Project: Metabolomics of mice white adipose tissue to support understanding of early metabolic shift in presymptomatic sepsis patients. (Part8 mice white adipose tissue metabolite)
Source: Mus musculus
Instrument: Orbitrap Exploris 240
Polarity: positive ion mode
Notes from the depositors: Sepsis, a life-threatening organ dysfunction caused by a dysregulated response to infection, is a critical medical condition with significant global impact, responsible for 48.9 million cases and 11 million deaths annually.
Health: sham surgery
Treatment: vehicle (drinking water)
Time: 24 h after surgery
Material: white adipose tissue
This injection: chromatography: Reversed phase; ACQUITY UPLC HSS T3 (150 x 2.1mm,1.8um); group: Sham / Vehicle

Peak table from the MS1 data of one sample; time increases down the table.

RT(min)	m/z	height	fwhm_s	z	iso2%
5.72	233.149	2.6e5	3	-	-
5.72	664.153	2.0e5	3	-	-
5.72	379.234	1.6e5	2	-	-
5.72	663.902	1.4e5	3	2	-
5.72	512.265	9.7e4	3	-	-
5.72	348.178	9.2e4	3	-	-
5.73	246.145	9.0e5	3	1	-
5.73	321.882	3.9e5	3	3	-
5.73	340.198	2.0e5	3	-	-
5.73	229.118	2.0e5	3	-	-
5.73	72.081	1.6e5	4	-	-
5.73	444.241	1.6e5	3	-	-
5.73	268.127	1.2e5	3	-	-
5.73	225.121	1.2e5	3	-	-
5.75	641.350	2.2e5	3	3	-
5.75	357.747	1.3e5	2	-	-
5.75	179.091	9.3e4	3	-	-
5.76	256.850	6.7e5	3	3	-
5.76	380.193	5.0e5	3	2	-
5.76	373.281	3.9e5	3	-	-
5.76	558.325	3.4e5	3	-	-
5.76	300.202	2.7e5	3	-	-
5.76	293.191	1.7e5	3	-	-
5.76	283.175	1.7e5	3	-	-
5.76	345.250	1.5e5	3	-	-
5.76	585.375	1.1e5	3	-	-
5.76	456.293	9.4e4	3	-	-
5.77	281.150	4.9e5	3	-	-
5.77	494.265	2.8e5	4	2	-
5.77	505.256	1.6e5	3	2	-
5.77	346.222	1.2e5	3	-	-
5.77	799.659	1.2e5	3	-	-
5.77	263.889	1.1e5	46	-	-
5.78	528.994	5.0e5	3	3	-
5.78	261.145	2.3e5	3	-	-
5.78	360.213	1.7e5	3	-	-
5.78	292.132	1.6e5	3	-	-
5.78	664.785	1.1e5	3	2	-
5.78	800.059	1.0e5	3	-	-
5.79	243.134	6.9e5	3	-	-
5.79	242.150	6.9e5	3	-	-
5.79	202.107	5.7e5	3	-	-
5.79	415.737	5.1e5	3	2	-
5.79	90.055	4.0e5	3	-	-
5.79	282.142	2.1e5	3	-	-
5.79	423.224	2.0e5	3	1	-
5.79	393.225	1.9e5	3	-	-
5.79	499.984	1.9e5	3	-	-
5.79	184.097	1.9e5	3	-	-
5.79	665.029	1.3e5	3	3	-
5.79	397.228	1.1e5	3	-	-
5.79	265.196	1.0e5	3	-	-
5.79	395.205	8.8e4	3	-	-
5.79	332.182	8.7e4	6	-	-
5.80	269.159	4.5e5	5	1	-
5.80	240.079	4.0e5	3	-	-
5.80	120.081	2.6e5	6	-	-
5.80	591.300	1.5e5	2	2	-
5.80	115.075	1.4e5	6	-	-
5.80	485.251	1.2e5	3	-	-
5.80	401.240	1.2e5	3	-	-
5.80	595.628	1.2e5	3	-	-
5.80	476.290	1.1e5	3	-	-
5.80	352.187	1.1e5	3	-	-
5.81	249.127	9.5e5	3	-	-
5.81	179.070	4.7e5	3	-	-
5.81	379.198	4.4e5	3	-	-
5.81	517.275	2.8e5	3	2	-
5.81	136.076	1.5e5	3	-	-
5.81	393.253	1.4e5	3	-	-
5.81	371.716	1.3e5	3	2	-
5.81	542.337	1.2e5	3	3	-
5.81	384.115	1.1e5	3	-	-
5.81	137.060	1.0e5	3	-	-
5.81	104.053	9.5e4	3	-	-
5.81	619.337	9.5e4	3	-	-
5.81	274.176	9.4e4	7	-	-
5.83	265.122	3.5e5	3	-	-
5.83	206.139	3.1e5	5	-	-
5.83	234.178	2.7e5	2	-	-
5.83	193.138	2.6e5	3	-	-
5.84	221.170	9.6e5	3	2	-
5.84	569.084	9.3e5	3	-	-
5.84	568.834	6.7e5	3	2	-
5.84	189.123	5.3e5	3	-	-
5.84	758.109	4.9e5	3	3	-
5.84	316.169	3.7e5	3	-	-
5.84	196.170	3.0e5	4	-	-
5.84	569.585	2.7e5	3	-	-
5.84	404.193	2.5e5	3	-	-
5.84	288.192	1.7e5	5	-	-
5.84	582.313	1.6e5	3	-	-
5.84	143.118	1.6e5	3	-	-
5.84	419.240	1.4e5	3	-	-
5.84	495.778	1.2e5	3	-	-
5.84	455.469	1.1e5	2	-	-
5.84	165.112	8.9e4	5	-	-
5.85	254.094	2.7e5	3	-	-
5.85	247.129	2.7e5	3	-	-
5.85	540.630	2.2e5	3	3	-
5.85	472.301	1.9e5	3	-	-
5.85	379.542	1.6e5	3	-	-
5.85	504.267	1.4e5	3	-	-
5.86	132.102	7.6e5	3	-	-
5.86	568.809	5.0e5	3	2	-
5.86	345.213	3.9e5	3	-	-
5.86	225.121	2.7e5	3	-	-
5.86	373.256	2.4e5	3	-	-
5.86	320.164	2.1e5	3	-	-
5.86	157.133	2.0e5	3	-	-
5.86	624.305	1.6e5	4	2	-
5.86	501.272	1.5e5	3	2	-
5.86	185.128	1.4e5	3	-	-
5.86	367.195	8.7e4	3	-	-
5.87	401.287	3.6e5	3	-	-
5.87	87.044	2.6e5	3	-	-
5.87	739.654	9.6e4	3	-	-
5.88	300.217	9.4e5	3	-	-
5.88	145.086	5.9e5	3	-	-
5.88	235.111	5.9e5	3	-	-
5.88	483.516	2.4e5	3	-	-
5.88	127.075	2.2e5	3	-	-
5.88	483.265	2.2e5	3	-	-
5.88	83.085	1.9e5	3	-	-
5.88	389.701	1.7e5	3	-	-
5.88	644.351	1.3e5	3	-	-
5.88	252.109	1.3e5	5	-	-
5.88	133.050	1.2e5	3	-	-
5.89	256.850	1.0e6	3	3	-
5.89	659.823	7.5e5	4	2	-
5.89	609.643	5.1e5	3	3	-
5.89	556.345	2.8e5	3	-	-
5.89	329.206	2.3e5	3	-	-
5.89	447.211	2.3e5	3	-	-
5.89	306.145	1.8e5	3	-	-
5.89	304.175	1.4e5	79	-	-
5.89	436.743	1.2e5	3	-	-
5.89	408.230	1.1e5	3	-	-
5.90	364.719	3.0e5	3	2	-
5.90	135.102	1.8e5	3	-	-
5.90	117.091	1.5e5	4	-	-
5.90	264.873	1.4e5	45	-	-
5.91	253.128	9.7e5	3	1	14
5.91	281.099	5.4e5	3	-	-
5.91	269.159	3.3e5	4	-	-
5.91	270.155	2.6e5	3	-	-
5.91	595.302	2.4e5	3	2	-
5.91	792.249	1.9e5	3	-	-
5.91	660.208	1.9e5	3	3	-
5.91	407.266	1.4e5	3	-	-
5.91	792.048	1.3e5	3	-	-
5.91	651.407	1.1e5	3	-	-
5.91	660.376	9.4e4	3	-	-
5.93	422.240	4.2e5	3	-	-
5.93	258.170	3.9e5	3	-	-
5.93	308.197	1.8e5	3	-	-
5.93	437.251	1.3e5	3	-	-
5.93	363.711	1.0e5	3	-	-
5.94	293.191	4.5e5	3	-	-
5.94	279.198	4.3e5	3	-	-
5.94	159.102	3.3e5	3	-	-
5.94	85.065	3.2e5	3	-	-
5.94	569.791	2.8e5	3	2	-
5.94	345.145	2.8e5	3	-	-
5.94	264.188	2.4e5	3	-	-
5.94	585.375	1.9e5	3	-	-
5.94	490.767	1.8e5	3	-	-
5.94	242.666	1.6e5	3	-	-
5.94	654.355	1.5e5	3	-	-
5.94	376.187	1.5e5	3	-	-
5.94	598.652	1.2e5	3	-	-
5.95	313.122	5.2e5	3	1	-
5.95	344.211	4.6e5	3	-	-
5.95	95.060	2.1e5	4	-	-
5.95	389.205	2.0e5	4	-	-
5.95	755.078	1.9e5	2	3	-
5.96	288.192	9.0e5	3	-	-
5.96	526.361	5.1e5	3	2	-
5.96	310.174	3.4e5	3	-	-
5.96	199.144	3.2e5	3	-	-
5.96	663.143	3.1e5	3	2	-
5.96	373.281	2.9e5	3	-	-
5.96	344.228	2.9e5	3	-	-
5.96	662.893	2.9e5	3	2	-
5.96	530.716	2.5e5	3	-	-
5.96	530.916	1.8e5	3	-	-
5.96	606.327	1.6e5	3	3	-
5.96	551.544	1.5e5	3	2	-
5.96	530.515	1.5e5	2	-	-
5.96	666.647	1.2e5	3	-	-
5.97	338.698	3.0e5	3	-	-
5.97	336.203	2.7e5	3	-	-
5.97	361.198	2.4e5	3	-	-
5.97	201.110	2.3e5	3	-	-
5.97	735.056	2.2e5	3	3	-
5.97	551.795	1.7e5	3	-	-
5.97	537.266	1.6e5	3	-	-
5.97	717.876	1.5e5	3	-	-
5.97	717.625	1.2e5	3	2	-
5.98	648.831	2.6e5	3	-	-
